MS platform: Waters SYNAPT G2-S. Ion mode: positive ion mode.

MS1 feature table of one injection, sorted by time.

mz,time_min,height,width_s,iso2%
770.845,11.89,2.2e2,33,-
824.704,11.89,2.2e2,32,-
164.143,11.89,2.0e2,15,-
761.565,11.95,6.8e2,45,-
247.167,11.95,5.8e2,156,-
289.068,11.95,3.9e2,157,-
285.205,11.95,3.7e2,89,-
356.191,11.95,3.4e2,113,-
154.098,11.95,3.4e2,56,-
297.239,11.95,3.2e2,73,-
126.066,11.95,2.7e2,25,-
184.112,11.95,2.4e2,53,-
222.850,11.95,1.9e2,52,-
672.761,12.03,3.4e2,56,-
395.890,12.03,2.2e2,28,-
375.213,12.09,8.7e2,230,-
650.846,12.09,8.2e2,28,-
761.576,12.09,6.7e2,40,-
745.593,12.09,6.5e2,16,-
150.977,12.09,4.6e2,101,-
425.133,12.09,3.8e2,60,-
572.833,12.09,3.8e2,56,-
686.197,12.09,3.4e2,60,-
740.636,12.09,2.3e2,32,-
758.718,12.09,2.0e2,36,-
357.146,12.17,1.1e3,45,-
315.178,12.17,6.1e2,108,-
846.704,12.17,4.0e2,35,-
679.583,12.17,3.5e2,15,-
290.072,12.17,3.4e2,60,-
640.814,12.17,3.3e2,28,-
556.770,12.17,3.0e2,116,-
153.102,12.17,2.8e2,125,-
179.118,12.17,2.8e2,65,-
156.079,12.17,2.7e2,61,-
333.152,12.17,2.7e2,65,-
153.113,12.17,2.5e2,89,-
354.284,12.22,1.2e3,226,-
138.103,12.22,9.4e2,106,-
598.834,12.22,8.4e2,92,-
